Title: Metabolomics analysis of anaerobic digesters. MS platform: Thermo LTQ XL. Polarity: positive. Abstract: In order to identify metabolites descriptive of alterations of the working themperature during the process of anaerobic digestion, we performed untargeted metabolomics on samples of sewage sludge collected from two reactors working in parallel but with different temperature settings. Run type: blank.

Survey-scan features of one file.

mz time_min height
216.931 16.38 1.7e4
195.918 16.39 1.4e5
193.918 16.39 7.9e4
128.992 16.39 6.0e4
253.954 16.39 3.8e4
252.955 16.39 3.0e4
339.471 16.39 2.7e4
274.912 16.39 2.6e4
313.961 16.39 2.4e4
274.413 16.39 2.2e4
231.018 16.39 2.2e4
237.445 16.39 1.7e4
232.520 16.39 1.7e4
344.897 16.39 1.5e4
479.277 16.39 1.3e4
89.071 16.39 1.3e4
140.002 16.41 3.5e5
211.505 16.41 3.3e5
236.945 16.41 1.7e5
232.019 16.41 1.4e5
451.850 16.41 7.5e4
217.431 16.41 6.5e4
195.904 16.41 2.1e4
322.884 16.41 2.0e4
108.478 16.41 1.7e4
236.445 16.41 1.3e4
89.460 16.41 8.6e3
165.109 16.42 3.2e5
294.895 16.42 1.5e5
254.955 16.42 5.5e4
256.933 16.42 5.2e4
212.007 16.42 2.8e4
256.950 16.42 2.2e4
453.852 16.42 2.2e4
146.094 16.42 2.1e4
188.973 16.42 2.1e4
230.519 16.42 1.9e4
220.021 16.42 1.7e4
343.898 16.42 1.3e4
156.002 16.42 8.3e3
316.960 16.44 2.7e5
195.918 16.44 1.3e5
449.850 16.44 5.5e4
196.903 16.44 4.8e4
295.965 16.44 4.4e4
151.005 16.44 4.1e4
315.961 16.44 3.4e4
241.024 16.44 3.2e4
448.849 16.44 2.8e4
193.143 16.44 2.0e4
211.499 16.44 1.4e4
308.961 16.44 1.4e4
182.031 16.44 1.3e4
209.505 16.44 1.2e4
109.473 16.44 1.1e4
137.885 16.44 9.4e3
166.116 16.44 8.4e3
89.455 16.44 7.9e3
450.849 16.45 6.1e4
89.465 16.45 2.0e4
89.458 16.45 1.5e4
354.893 16.45 1.4e4
158.985 16.45 1.2e4
308.460 16.45 1.1e4
159.970 16.45 1.0e4
202.491 16.45 1.0e4
109.973 16.46 2.1e4
256.960 16.46 1.3e4
338.972 16.46 1.0e4
165.109 16.48 3.3e5
452.849 16.48 2.8e5
235.944 16.48 1.1e5
234.945 16.48 9.4e4
296.966 16.48 6.5e4
202.500 16.48 3.6e4
325.073 16.48 2.8e4
345.397 16.48 2.6e4
388.455 16.48 1.9e4
317.964 16.48 1.7e4
256.820 16.48 1.0e4
211.005 16.49 4.5e4
129.491 16.49 4.3e4
196.915 16.49 2.6e4
322.384 16.49 1.2e4
233.017 16.49 9.9e3
195.897 16.49 9.9e3
140.002 16.51 3.4e5
196.907 16.51 3.1e4
422.003 16.51 3.0e4
192.917 16.51 2.8e4
130.993 16.51 2.4e4
110.480 16.51 1.4e4
307.961 16.51 1.4e4
353.559 16.51 1.2e4
149.023 16.51 1.0e4
164.107 16.52 1.2e5
200.019 16.52 2.3e4
212.503 16.52 1.9e4
403.379 16.52 1.6e4
338.930 16.52 1.6e4
257.059 16.52 1.0e4
323.884 16.54 3.0e4
275.890 16.54 1.2e4
164.106 16.55 7.7e4
354.059 16.55 6.7e4
256.945 16.55 4.9e4
231.519 16.55 2.8e4
326.068 16.55 2.2e4
286.120 16.55 2.1e4
109.479 16.55 2.0e4
81.988 16.55 1.9e4
256.953 16.55 1.9e4
291.895 16.55 1.5e4
256.973 16.55 1.5e4
90.526 16.55 1.1e4
196.889 16.55 8.9e3
149.117 16.55 8.8e3
269.105 16.55 8.4e3
165.109 16.57 3.1e5
108.978 16.57 1.7e4
212.006 16.58 2.0e4
260.489 16.58 1.7e4
402.379 16.58 1.1e4
256.925 16.60 2.7e4
358.901 16.60 1.5e4
137.889 16.60 1.3e4
139.989 16.60 1.1e4
202.497 16.60 8.7e3
202.027 16.61 9.8e3
165.109 16.63 3.5e5
278.921 16.63 3.8e4
164.122 16.63 2.1e4
251.954 16.63 1.5e4
120.966 16.63 9.8e3
209.505 16.63 9.3e3
164.106 16.64 7.9e4
256.934 16.64 5.3e4
256.946 16.64 4.8e4
210.505 16.64 3.7e4
233.944 16.64 3.5e4
286.106 16.64 2.2e4
104.107 16.64 1.5e4
124.095 16.64 1.4e4
59.061 16.64 1.4e4
236.444 16.64 1.3e4
137.886 16.64 1.3e4
158.985 16.64 1.2e4
200.019 16.64 1.1e4
276.414 16.64 1.1e4
243.287 16.64 1.1e4
252.938 16.66 1.0e5
196.904 16.66 4.1e4
293.895 16.66 2.4e4
146.094 16.66 2.4e4
195.906 16.66 1.6e4
195.892 16.66 1.1e4
286.128 16.66 8.1e3
196.902 16.67 5.3e4
163.133 16.67 1.4e4
270.850 16.67 1.4e4
247.966 16.67 1.2e4
295.425 16.67 1.2e4
89.459 16.67 1.1e4
355.057 16.69 1.9e4
388.456 16.69 1.1e4
269.100 16.69 8.8e3
315.961 16.70 3.7e4
232.520 16.70 1.8e4
137.891 16.70 1.3e4
344.898 16.70 1.3e4
152.916 16.70 1.2e4
352.559 16.72 1.7e4
296.893 16.72 1.0e4
192.052 16.72 8.9e3
140.002 16.75 3.6e5
151.005 16.75 1.6e4
164.079 16.75 1.5e4
428.806 16.75 1.1e4
81.988 16.76 2.0e4
220.021 16.76 1.2e4
403.379 16.76 1.1e4
168.459 16.76 9.8e3
158.154 16.76 9.4e3
195.894 16.78 1.0e4
167.964 16.78 8.7e3
204.141 16.79 3.3e4
109.479 16.79 1.6e4
141.005 16.79 1.3e4
194.904 16.79 1.3e4
482.024 16.79 1.3e4
88.075 16.81 2.9e5
294.926 16.81 1.6e4
81.520 16.81 1.5e4
135.489 16.81 1.3e4
212.007 16.82 2.0e4
213.900 16.82 1.2e4
100.112 16.82 1.1e4
152.915 16.82 9.1e3
316.001 16.82 8.1e3
354.891 16.82 8.1e3
129.992 16.83 3.8e4
269.100 16.83 8.7e3
211.499 16.83 8.2e3
325.073 16.85 3.1e4
196.908 16.85 2.7e4
241.529 16.85 1.7e4
237.939 16.85 1.3e4
286.097 16.85 1.2e4
158.986 16.85 1.2e4
268.103 16.86 4.3e4
192.141 16.88 9.4e4
256.933 16.88 3.7e4
98.975 16.88 2.7e4
192.917 16.88 2.2e4
204.995 16.88 2.0e4
288.117 16.88 2.0e4
289.113 16.88 1.8e4
275.891 16.88 1.3e4
286.099 16.88 1.1e4
193.905 16.88 1.1e4
168.123 16.88 1.1e4
195.897 16.88 9.6e3
137.898 16.88 8.5e3
194.752 16.88 8.1e3
164.104 16.89 3.4e4
109.973 16.89 1.9e4
256.926 16.89 1.7e4
200.019 16.89 1.4e4
89.071 16.89 1.4e4
354.559 16.89 1.2e4
77.004 16.89 8.1e3
196.901 16.91 2.7e4
130.993 16.91 1.6e4
137.888 16.92 1.5e4
135.101 16.92 8.1e3
114.091 16.94 3.2e4
194.906 16.94 1.1e4
172.152 16.94 1.0e4
269.096 16.94 9.5e3
216.932 16.95 2.3e4
154.977 16.95 1.7e4
260.489 16.95 1.7e4
89.460 16.95 1.1e4
237.445 16.95 8.5e3
153.885 16.95 8.0e3
165.965 16.97 1.8e4
496.612 16.97 1.4e4
413.944 16.97 1.2e4
158.986 16.97 1.2e4
222.151 16.97 8.0e3
123.091 16.98 2.6e5
294.925 16.98 1.1e4
193.902 16.98 1.1e4
200.026 17.00 1.4e4
196.921 17.00 1.1e4
286.120 17.01 2.5e4
295.425 17.01 1.3e4
479.277 17.01 9.7e3
195.908 17.01 8.7e3
451.851 17.03 2.4e4
196.004 17.03 1.5e4
195.892 17.03 9.4e3
79.989 17.04 3.3e5
256.951 17.04 1.3e4
391.284 17.04 1.1e4
206.991 17.04 1.0e4
452.883 17.04 8.5e3
164.106 17.06 8.1e4
137.888 17.06 1.2e4
339.471 17.06 8.5e3
268.098 17.07 3.8e4
256.947 17.07 2.0e4
256.929 17.07 1.6e4
158.154 17.07 1.3e4
159.970 17.07 9.9e3
325.072 17.09 3.1e4
164.080 17.09 2.2e4
164.140 17.09 2.1e4
212.007 17.09 1.8e4
118.086 17.09 1.4e4
175.001 17.09 1.4e4
195.918 17.10 6.6e4
193.143 17.10 1.6e4
158.985 17.10 1.3e4
274.912 17.10 1.2e4
200.027 17.10 1.2e4
228.975 17.10 9.9e3
213.900 17.10 8.6e3
196.901 17.12 5.2e4
146.093 17.12 3.9e4
453.853 17.12 1.6e4
195.903 17.12 1.5e4
195.902 17.12 1.5e4
194.747 17.12 9.8e3
414.928 17.13 2.3e4
232.520 17.13 1.8e4
269.099 17.13 1.1e4
163.132 17.13 1.1e4
166.116 17.13 1.0e4
164.090 17.13 8.1e3
256.933 17.15 2.2e4
146.980 17.16 2.1e4
354.560 17.16 9.7e3
194.901 17.16 9.6e3
243.287 17.16 9.4e3
79.989 17.19 3.3e5
108.478 17.19 1.1e4
313.960 17.19 1.1e4
211.005 17.20 2.4e4
149.117 17.20 1.5e4
449.853 17.20 8.1e3
164.106 17.22 9.7e4
286.107 17.22 2.6e4
326.067 17.22 2.2e4
256.933 17.22 1.9e4
164.079 17.22 1.9e4
98.975 17.22 1.8e4
101.071 17.22 1.7e4
293.965 17.22 8.0e3
353.559 17.23 1.2e4
123.091 17.25 2.5e5
297.991 17.25 3.3e4
242.088 17.25 2.8e4
326.068 17.25 2.3e4
188.973 17.25 1.6e4
141.005 17.25 1.4e4
256.926 17.25 1.2e4
164.127 17.25 1.2e4
241.024 17.25 1.2e4
291.895 17.25 9.9e3
452.883 17.25 9.6e3
158.996 17.26 1.9e5
196.914 17.26 1.3e4
193.902 17.26 1.1e4
222.152 17.26 9.3e3
164.091 17.26 8.9e3
294.928 17.26 8.7e3
168.123 17.26 8.5e3
98.975 17.28 1.9e4
118.984 17.28 1.1e4
137.891 17.28 1.1e4
219.037 17.28 9.9e3
137.889 17.28 9.9e3
403.879 17.28 9.5e3
196.909 17.29 1.4e4
100.112 17.29 1.3e4
158.983 17.31 8.4e3
140.002 17.32 3.7e5
114.091 17.32 3.9e4
158.984 17.32 1.3e4
391.284 17.32 1.3e4
202.019 17.32 1.1e4
89.079 17.32 1.1e4
286.098 17.32 8.5e3
256.950 17.35 1.2e4
123.091 17.37 3.3e5
109.978 17.37 3.8e4
243.287 17.37 1.6e4
182.031 17.37 1.2e4
260.489 17.37 1.2e4
325.073 17.38 3.1e4
164.122 17.38 1.7e4
164.124 17.38 1.6e4
195.123 17.38 9.3e3
274.413 17.38 8.6e3
296.426 17.40 2.9e4
256.973 17.40 1.8e4
180.978 17.40 1.6e4
164.125 17.40 1.5e4
256.947 17.40 1.3e4
146.095 17.40 1.1e4
274.912 17.40 9.5e3
222.152 17.40 9.5e3
172.152 17.40 9.3e3
200.028 17.41 1.0e4
81.520 17.41 9.5e3
158.996 17.43 1.8e5
166.114 17.43 2.8e4
286.105 17.43 2.6e4
165.115 17.43 1.9e4
164.106 17.44 1.2e5
164.103 17.44 6.1e4
196.902 17.44 3.0e4
146.093 17.44 2.4e4
163.968 17.44 2.2e4
286.128 17.44 1.3e4
128.992 17.44 1.2e4
137.890 17.44 9.7e3
326.449 17.44 9.3e3
98.975 17.46 2.5e4
130.156 17.46 1.8e4
200.027 17.46 1.3e4
137.883 17.46 1.2e4
247.966 17.46 8.2e3
130.058 17.47 8.0e3
166.112 17.49 2.2e4
195.903 17.49 1.3e4
228.975 17.49 1.1e4
59.061 17.50 1.7e4
141.113 17.50 1.2e4
